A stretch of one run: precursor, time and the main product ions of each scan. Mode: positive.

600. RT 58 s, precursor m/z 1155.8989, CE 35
{"peaks": [[136.9938,61],[193.1785,77],[203.9352,72],[414.9583,93],[419.4117,100],[536.7141,91]]}

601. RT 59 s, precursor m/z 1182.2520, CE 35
{"peaks": [[115.9293,58],[487.0734,93],[651.2289,84],[788.1807,94],[829.5583,100],[869.0873,89]]}

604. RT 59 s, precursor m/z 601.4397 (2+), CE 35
{"peaks": [[113.3808,6],[117.0908,6],[117.4668,6],[133.0858,39],[134.0890,8],[134.3693,8],[134.9403,6],[134.9461,7],[173.4610,100],[177.1117,18],[209.1430,10],[240.9969,9],[254.3683,8],[275.9900,9],[276.8409,9],[459.3982,10],[500.0041,9],[829.5031,9]]}

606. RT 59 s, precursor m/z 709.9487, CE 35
{"peaks": [[87.0443,29],[89.0602,100],[133.0866,50],[137.9299,26],[141.9498,27],[177.1133,37],[222.8339,29],[231.0948,30],[263.0222,28],[496.2712,34],[514.3267,30],[577.3412,31],[664.4606,35]]}

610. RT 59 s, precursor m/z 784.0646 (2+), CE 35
{"peaks": [[171.3172,9],[173.4543,34],[173.4643,100],[193.8928,9],[243.9514,9],[247.8662,9],[252.9820,9],[274.2831,9],[275.6160,10],[285.0789,9],[394.9903,10],[501.8377,10],[563.9385,12],[574.4706,11],[650.7415,12],[1280.6429,11],[1521.0493,14],[1522.0616,27]]}

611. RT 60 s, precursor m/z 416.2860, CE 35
{"peaks": [[84.9597,45],[89.0597,100],[96.0543,55],[101.0598,56],[145.1394,46],[177.1122,66],[227.8412,54],[371.2284,83]]}

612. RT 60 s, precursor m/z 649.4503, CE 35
{"peaks": [[215.1539,10],[242.1838,12],[457.7884,12],[552.8084,10],[649.4484,100]]}

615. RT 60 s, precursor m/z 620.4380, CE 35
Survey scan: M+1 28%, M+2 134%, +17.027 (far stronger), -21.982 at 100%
{"peaks": [[89.0595,43],[97.0527,12],[121.0646,17],[129.9017,11],[133.0858,40],[165.0910,14],[233.1889,16],[253.7571,12],[268.2888,13],[272.7790,12],[277.2155,18],[321.2411,20],[371.7488,13],[416.8628,13],[575.3856,13],[603.4125,35],[620.4420,100]]}

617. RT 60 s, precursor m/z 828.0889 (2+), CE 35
{"peaks": [[173.4578,100],[173.4670,26],[208.2611,15],[219.1506,12],[291.3828,13],[372.2965,13],[389.5430,12],[558.5599,13],[566.3112,15],[579.6216,14],[611.7166,14],[613.7291,14],[959.0270,13],[969.8770,13],[981.5800,13],[1068.8459,14],[1150.9261,16],[1493.6125,15]]}

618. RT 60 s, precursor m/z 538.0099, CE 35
{"peaks": [[78.9823,43],[89.0597,71],[96.0424,45],[98.0785,58],[133.0857,100],[177.1118,48],[179.0586,45],[251.0088,45],[257.0215,50],[333.0393,54],[356.8508,49],[391.9993,58],[479.3827,47]]}

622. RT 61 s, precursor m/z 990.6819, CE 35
{"peaks": [[176.1520,74],[308.0352,78],[350.0554,89],[561.3391,100]]}

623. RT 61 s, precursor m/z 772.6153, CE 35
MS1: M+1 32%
{"peaks": [[89.0596,87],[113.0435,54],[121.0451,54],[133.0857,93],[182.8695,81],[199.0618,78],[241.2156,100],[317.2081,83],[320.0910,99],[443.0444,97],[557.7675,93],[561.3068,93]]}

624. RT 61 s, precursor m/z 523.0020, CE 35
{"peaks": [[83.9110,76],[87.0439,65],[89.0597,100],[202.7880,73],[386.4315,81],[430.9937,70],[469.3447,84],[515.3675,70]]}

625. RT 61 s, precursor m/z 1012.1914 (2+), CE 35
{"peaks": [[163.8726,13],[173.4581,100],[200.9021,14],[221.7664,16],[231.8571,15],[239.1622,16],[386.8380,16],[398.4890,15],[438.5814,18],[456.5088,16],[780.6101,19],[865.7523,16],[911.6420,20],[1062.1825,17],[1080.1898,19],[1301.2473,17],[1415.7869,21],[1911.2870,21]]}

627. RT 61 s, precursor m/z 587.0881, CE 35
{"peaks": [[80.9158,32],[89.0596,100],[148.1116,46],[177.1123,35],[201.2084,39]]}

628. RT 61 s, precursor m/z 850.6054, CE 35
{"peaks": [[89.0595,45],[96.0124,56],[98.0519,46],[98.8949,46],[105.8531,55],[132.0696,69],[134.8477,62],[153.9650,67],[457.4303,100],[485.8430,80],[558.1062,92]]}

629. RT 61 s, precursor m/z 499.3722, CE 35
{"peaks": [[85.0983,45],[89.0597,84],[105.0697,56],[120.9297,45],[132.1502,41],[133.0860,58],[134.8396,50],[164.9205,81],[189.0319,40],[288.8325,47],[294.8785,100],[351.8177,48],[362.8659,81],[399.9266,47]]}

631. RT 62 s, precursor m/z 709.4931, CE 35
{"peaks": [[89.0600,100],[133.0867,78],[496.2719,58],[552.3350,62],[608.3972,53],[664.4598,91]]}

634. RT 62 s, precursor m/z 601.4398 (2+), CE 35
{"peaks": [[133.0858,31],[134.0892,11],[173.4598,100],[177.1124,11],[178.1161,7],[221.1385,9],[242.5971,10],[262.3015,9],[270.3920,9],[292.0682,8],[366.8798,10],[371.3258,10],[585.4449,10],[660.3168,10],[679.0472,10],[830.5345,10],[1129.6821,10],[1184.6063,10]]}

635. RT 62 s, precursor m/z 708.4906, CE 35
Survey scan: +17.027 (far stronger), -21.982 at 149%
{"peaks": [[89.0602,38],[123.8298,14],[133.0869,17],[137.0552,14],[211.8365,15],[227.2011,17],[233.1909,25],[277.2169,21],[383.1446,38],[385.1361,14],[439.2072,40],[467.2056,16],[495.2707,83],[551.3333,23],[607.3943,28],[663.4590,57],[691.4666,23],[708.4991,100]]}

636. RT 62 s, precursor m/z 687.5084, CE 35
{"peaks": [[89.0595,100],[115.9132,38],[127.1216,42],[133.0859,71],[149.0469,42],[267.9891,36],[307.7563,40],[539.0060,38],[623.5096,49],[664.5103,44],[664.9677,38]]}

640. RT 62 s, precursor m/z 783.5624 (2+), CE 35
{"peaks": [[133.0856,10],[139.8409,8],[141.4066,9],[172.3370,9],[173.4555,54],[173.4647,100],[195.8495,8],[197.0510,11],[206.3167,9],[224.9863,10],[234.3987,9],[309.2958,10],[375.1035,11],[376.6480,11],[777.3455,14]]}

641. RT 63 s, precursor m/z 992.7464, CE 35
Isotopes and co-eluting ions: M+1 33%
{"peaks": [[211.9249,93],[212.9440,83],[224.2186,85],[271.8100,89],[478.7375,98],[496.6656,91],[537.9260,85],[725.2420,100]]}

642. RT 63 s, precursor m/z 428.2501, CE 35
{"peaks": [[89.0596,100],[164.9205,99],[245.2339,98],[270.8807,96],[426.0664,88]]}

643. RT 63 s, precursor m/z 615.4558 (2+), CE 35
{"peaks": [[112.3513,8],[131.2170,9],[133.0857,15],[147.3300,11],[147.3490,16],[147.3580,41],[147.3684,21],[147.3777,19],[173.4616,100],[190.6241,10],[260.0923,12],[264.0445,13],[287.2487,14],[311.2101,13],[313.1844,15],[357.2325,14],[617.4592,15],[1046.1089,15]]}

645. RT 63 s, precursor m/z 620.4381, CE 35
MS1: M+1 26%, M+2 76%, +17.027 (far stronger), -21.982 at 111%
{"peaks": [[89.0597,39],[109.1488,13],[121.0647,18],[133.0857,31],[144.0105,14],[233.1902,20],[277.2160,20],[357.8037,13],[414.2875,13],[443.7093,14],[449.5054,13],[603.4099,31],[620.4419,100]]}

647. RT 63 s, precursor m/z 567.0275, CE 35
{"peaks": [[89.0597,100],[100.1191,50],[164.8214,45],[365.3307,50],[380.8141,55],[403.1640,46]]}

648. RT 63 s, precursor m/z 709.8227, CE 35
{"peaks": [[89.0602,100],[105.8604,29],[120.9630,27],[129.8660,36],[133.0868,57],[134.8478,33],[169.0266,36],[272.1939,35],[378.1624,34],[439.3798,33],[495.2722,34],[496.2718,38],[664.4603,67],[664.6301,35]]}

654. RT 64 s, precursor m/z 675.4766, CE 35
{"peaks": [[89.0596,100],[133.0858,56],[177.1120,42],[221.1376,44],[242.8714,35],[294.9832,36],[327.9619,40],[336.7760,35],[402.3651,43],[402.3943,35]]}

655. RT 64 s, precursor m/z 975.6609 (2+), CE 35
{"peaks": [[173.4627,100],[236.9725,13],[289.8593,12],[396.4688,16],[424.8383,15],[427.1642,16],[467.2275,17],[556.4484,16]]}

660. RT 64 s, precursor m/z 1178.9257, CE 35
{"peaks": [[208.9505,80],[268.7158,77],[337.1549,83],[340.3523,96],[695.5122,89],[824.1542,89],[849.5613,100],[1074.8947,93],[1132.7295,87]]}

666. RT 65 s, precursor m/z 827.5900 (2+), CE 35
{"peaks": [[152.0238,7],[161.9610,10],[165.1298,8],[173.4616,100],[181.9041,8],[204.6558,10],[286.9308,11],[304.4128,10],[709.9327,11],[730.1326,11],[742.0206,11],[1440.1248,12],[1529.8124,13]]}

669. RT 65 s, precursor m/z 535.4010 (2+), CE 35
{"peaks": [[127.4080,9],[133.0858,80],[162.9630,9],[173.4550,39],[173.4644,100],[177.1120,19],[177.6712,9],[177.6878,9],[196.9190,9],[197.5243,10],[208.3313,11],[221.1382,16],[222.1975,10],[233.8068,11],[251.1135,11],[330.9470,12],[416.7418,11],[507.3770,13]]}

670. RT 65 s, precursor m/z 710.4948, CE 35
{"peaks": [[89.0602,73],[89.9967,32],[102.1281,40],[133.0869,100],[216.9019,44],[228.2449,39],[263.8737,35],[308.2607,39],[312.8947,39],[376.3206,39],[557.7244,37],[665.1979,40]]}

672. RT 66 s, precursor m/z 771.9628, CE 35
{"peaks": [[89.0598,68],[90.9172,37],[96.9097,50],[146.9643,60],[184.8325,66],[295.8151,76],[306.0526,100],[316.0318,73],[317.3065,91],[361.6938,84],[367.1244,77],[407.2318,89]]}

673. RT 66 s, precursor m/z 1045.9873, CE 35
{"peaks": [[111.1530,54],[198.8238,72],[239.9161,81],[241.1189,85],[353.9270,83],[432.3854,83],[547.1974,100],[600.5136,90],[728.8601,90],[793.9691,92]]}

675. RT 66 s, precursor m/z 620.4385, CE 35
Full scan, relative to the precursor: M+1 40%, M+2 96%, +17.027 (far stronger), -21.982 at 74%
{"peaks": [[89.0596,33],[99.0135,11],[102.9856,14],[133.0858,34],[135.9121,11],[138.8953,11],[233.1904,15],[277.2161,17],[393.4467,13],[480.9879,12],[603.4108,36],[620.4417,100]]}

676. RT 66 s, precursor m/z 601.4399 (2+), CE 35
{"peaks": [[133.0857,63],[134.0891,21],[161.7761,15],[173.4560,95],[173.4654,100],[173.7642,16],[177.1120,31],[335.0120,18],[376.1190,17],[401.4078,17],[416.2589,17],[417.2595,30],[472.3177,19],[474.9670,19],[731.0876,19],[854.6171,18],[881.4676,23],[1094.0468,19]]}

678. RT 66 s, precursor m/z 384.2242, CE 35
{"peaks": [[101.0957,34],[103.0390,63],[117.0908,100],[121.0652,43],[134.1694,37],[135.9877,36],[175.1329,92],[182.8987,34],[288.0560,37]]}

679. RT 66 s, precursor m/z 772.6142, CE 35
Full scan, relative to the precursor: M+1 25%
{"peaks": [[89.0596,69],[99.9673,36],[127.8548,44],[132.9606,48],[133.0859,100],[142.0401,52],[182.1339,60],[276.0859,62],[308.8789,68],[501.2075,62],[643.3199,84]]}

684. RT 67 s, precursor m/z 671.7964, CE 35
{"peaks": [[87.0604,38],[89.0597,90],[104.0623,48],[130.0719,36],[133.0859,100],[137.1110,35],[241.2152,49],[303.1723,48],[365.6525,45],[418.1123,47],[563.9933,41]]}

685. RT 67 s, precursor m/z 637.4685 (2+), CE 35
{"peaks": [[133.0855,14],[147.3375,17],[147.3467,18],[147.3562,50],[147.3661,24],[161.2833,13],[173.4629,100],[230.5528,16],[275.7882,15],[301.8092,15],[310.1939,14],[310.8689,14],[316.8054,13],[349.0668,14],[401.6196,15],[712.2423,14],[747.9683,15],[782.5635,15]]}

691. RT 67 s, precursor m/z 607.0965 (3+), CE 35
{"peaks": [[147.3385,18],[147.3477,22],[147.3568,68],[147.3672,40],[147.3770,28],[170.6599,17],[171.2392,21],[173.4571,100],[173.4665,50],[175.7585,18],[179.6336,19],[194.7596,22],[236.3493,17],[248.3756,19],[596.4172,22],[681.1364,19],[1067.0857,21],[1496.0844,25]]}

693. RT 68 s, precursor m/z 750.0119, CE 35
{"peaks": [[89.0595,48],[89.9259,21],[148.8721,45],[165.8837,49],[180.0389,41],[209.0350,44],[284.0422,58],[446.3803,55],[482.9859,59],[533.0171,50],[589.5303,56],[642.9520,100],[750.0153,53]]}

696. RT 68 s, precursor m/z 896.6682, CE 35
{"peaks": [[95.8602,41],[102.9300,53],[113.0635,52],[127.1465,65],[127.9652,50],[141.9452,60],[152.0899,63],[156.8160,64],[284.2025,77],[497.0189,100],[519.3035,83],[831.2358,92]]}

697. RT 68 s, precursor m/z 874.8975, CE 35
{"peaks": [[96.0816,59],[104.8916,60],[114.9592,67],[133.1005,61],[162.9707,71],[182.9305,74],[323.7002,100]]}

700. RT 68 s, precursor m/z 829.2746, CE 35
{"peaks": [[90.9801,41],[98.9192,44],[100.0675,49],[107.9511,58],[114.1041,56],[143.1530,68],[206.0493,71],[239.2309,73],[377.0724,79],[509.7422,83],[595.3061,100],[687.5682,95]]}

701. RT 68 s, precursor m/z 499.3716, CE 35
{"peaks": [[89.0596,100],[103.8926,44],[133.0854,56],[164.9207,60],[207.7608,34],[246.8114,30],[273.8885,35],[275.9357,32],[294.8781,50],[343.7698,40]]}

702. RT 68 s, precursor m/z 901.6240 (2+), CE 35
{"peaks": [[148.2932,11],[157.8299,12],[158.1635,10],[167.4756,14],[173.4574,100],[173.4667,39],[179.0628,12],[319.2264,14],[367.9101,17],[398.5656,15],[603.5352,19],[896.5633,16]]}

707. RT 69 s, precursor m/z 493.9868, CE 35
{"peaks": [[79.9045,49],[89.0596,100],[108.1255,53],[222.9768,59],[283.2625,68],[395.1121,56],[399.0746,54]]}

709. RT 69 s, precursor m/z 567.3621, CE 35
{"peaks": [[89.0595,96],[133.0858,100],[149.8654,68],[182.9448,77],[203.9032,78],[226.9973,86],[228.1227,70],[264.2900,75],[306.8336,80],[340.0927,81],[346.8935,71],[363.8680,76],[391.8024,86],[483.9910,71]]}

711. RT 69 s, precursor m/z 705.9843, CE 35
{"peaks": [[89.0601,60],[133.0867,100],[210.0472,57],[297.9372,50],[494.5789,55]]}

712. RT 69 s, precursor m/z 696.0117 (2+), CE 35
{"peaks": [[128.1847,7],[133.0860,13],[136.8294,7],[136.9671,7],[173.4631,100],[177.1119,13],[249.6100,9],[336.9732,10],[451.1574,10],[945.8479,11],[1303.8380,10],[1344.9607,17],[1345.9557,20]]}

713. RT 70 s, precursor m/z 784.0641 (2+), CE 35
{"peaks": [[138.9796,5],[149.6527,5],[154.0704,6],[160.1682,6],[164.3611,6],[173.4612,100],[199.4680,6],[200.9389,6],[202.1341,6],[215.2985,6],[239.8973,6],[240.2625,7],[241.0539,7],[276.8671,7],[322.9180,7],[449.1342,7],[596.0558,7],[832.4440,7]]}

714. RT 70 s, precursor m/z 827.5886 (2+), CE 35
{"peaks": [[173.4551,54],[173.4646,100],[177.1126,11],[181.2683,9],[182.3769,12],[186.7827,11],[222.3589,10],[262.9943,9],[447.0995,12],[455.4699,10],[601.3741,12],[693.3893,13],[1536.2684,13]]}

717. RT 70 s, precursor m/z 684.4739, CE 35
{"peaks": [[89.0597,89],[133.0859,65],[143.0655,39],[154.8032,33],[177.1125,46],[332.3342,39],[403.7013,38],[467.8362,37],[580.4381,100],[667.5369,51]]}

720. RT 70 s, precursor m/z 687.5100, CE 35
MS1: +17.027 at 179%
{"peaks": [[88.8703,53],[89.0596,70],[133.0526,51],[133.0858,100],[177.1123,93],[223.1209,58],[243.8171,56],[569.3511,56]]}

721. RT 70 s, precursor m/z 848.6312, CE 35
{"peaks": [[89.0596,61],[95.9050,37],[97.0095,38],[99.1149,43],[108.0528,43],[124.0883,60],[134.9823,51],[153.1268,57],[195.1553,61],[306.3119,70],[341.2995,73],[349.9445,77],[586.6904,100],[608.8905,91],[612.8986,73]]}

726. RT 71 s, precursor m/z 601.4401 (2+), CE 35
{"peaks": [[133.0859,36],[134.0888,9],[173.4624,100],[221.1391,10],[293.0252,9],[311.6605,8],[417.2605,12],[427.5823,8],[522.5623,9],[572.2077,8],[585.4514,11],[587.3884,8],[622.5410,8],[635.9510,9],[645.4589,8],[714.9913,9],[762.9391,8],[905.7012,8]]}

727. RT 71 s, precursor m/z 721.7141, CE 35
{"peaks": [[104.9225,81],[160.0861,89],[195.9434,82],[305.1618,91],[323.6712,85],[440.3668,80],[516.0974,100],[644.8176,85],[652.2812,84]]}

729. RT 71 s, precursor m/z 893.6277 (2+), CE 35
{"peaks": [[173.4550,40],[173.4643,100],[178.6338,19],[180.9226,18],[219.0083,20],[243.5304,23],[345.9794,24],[438.0999,27],[463.7346,25],[471.8447,23],[478.4325,21],[585.4141,26],[710.4363,24],[780.9222,61],[893.6406,33],[930.2946,47],[1382.4781,28],[1584.6387,25]]}

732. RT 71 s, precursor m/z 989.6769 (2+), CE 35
{"peaks": [[171.8523,9],[173.4601,100],[174.1149,9],[228.7600,9],[228.7727,9],[249.2336,9],[679.5168,10],[1315.4485,12],[1426.0823,10],[1582.6942,12],[1751.2776,12],[1772.2781,11]]}

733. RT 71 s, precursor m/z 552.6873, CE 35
{"peaks": [[89.0595,85],[108.9556,46],[133.0858,100],[199.1401,43],[307.1546,44]]}

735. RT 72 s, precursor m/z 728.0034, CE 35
{"peaks": [[89.0602,100],[92.0285,41],[133.0864,66],[230.9755,35],[295.8698,39],[315.7520,37],[463.6630,42],[507.7426,38],[533.8098,40],[592.2878,43]]}

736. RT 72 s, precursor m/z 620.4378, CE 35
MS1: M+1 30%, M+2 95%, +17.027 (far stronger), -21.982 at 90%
{"peaks": [[89.0596,27],[133.0858,31],[233.1904,21],[277.2167,24],[384.1560,10],[491.2856,10],[505.9990,10],[603.4111,35],[620.4413,100]]}

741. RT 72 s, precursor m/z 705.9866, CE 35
{"peaks": [[166.7904,64],[203.2565,70],[262.1700,68],[364.8528,100]]}

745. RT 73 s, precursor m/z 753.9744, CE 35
{"peaks": [[89.0596,100],[90.0120,37],[93.8922,38],[96.9588,37],[133.0860,81],[159.9977,60],[163.9718,61],[217.1653,67],[552.9159,91],[554.9572,76],[585.4974,77]]}

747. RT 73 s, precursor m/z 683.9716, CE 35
{"peaks": [[89.0597,100],[112.0643,58],[133.0857,84],[140.8450,56],[162.1561,53],[404.4932,59],[526.8712,57]]}

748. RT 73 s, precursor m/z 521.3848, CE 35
{"peaks": [[76.9192,46],[89.0596,100],[105.0694,54],[133.0858,78],[266.8154,48],[308.8195,46],[348.7775,56],[473.5380,55],[506.6863,52],[511.5767,52]]}

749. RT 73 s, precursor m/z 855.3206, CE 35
{"peaks": [[94.8856,58],[95.9518,62],[98.0348,53],[106.0104,53],[123.9861,65],[128.9594,63],[129.0292,60],[195.0106,80],[263.1461,99],[320.9039,100]]}

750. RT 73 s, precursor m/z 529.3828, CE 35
{"peaks": [[89.0598,100],[99.8684,45],[104.0093,50],[114.1156,42],[115.9550,45],[133.0858,87],[137.1316,54],[265.1126,46],[347.1105,48],[352.0330,54]]}

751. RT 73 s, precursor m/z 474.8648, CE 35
{"peaks": [[72.9190,94],[99.9379,89],[264.8208,91],[281.7172,93],[382.2239,86],[383.0714,91],[386.7395,81],[448.0027,98],[463.0671,100]]}

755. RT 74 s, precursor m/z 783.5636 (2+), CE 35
{"peaks": [[133.0861,10],[149.7078,8],[164.9866,9],[171.6033,8],[173.4580,100],[173.4670,22],[221.5369,10],[277.7434,10],[286.1004,8],[292.9191,10],[293.7147,13],[466.5035,9],[494.8410,10],[514.3950,10],[804.1307,10],[910.3899,10],[1286.8657,10],[1521.0367,12]]}

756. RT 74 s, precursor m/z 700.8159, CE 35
{"peaks": [[89.0602,85],[133.0867,100],[152.9117,25],[177.1124,24],[199.2266,21],[253.1033,23],[291.8596,20],[308.2097,22],[365.7136,22],[513.3694,26],[625.4514,22]]}

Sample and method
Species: Homo sapiens
Acquired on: Obitrap ID-X Tribrid
This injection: material: tibial bone; method: reversed-phase C18, positive ESI, lipidomics; decomposition stage: Skeletonised; clinical group: deceased body donor; time: 834 days post-mortem
Data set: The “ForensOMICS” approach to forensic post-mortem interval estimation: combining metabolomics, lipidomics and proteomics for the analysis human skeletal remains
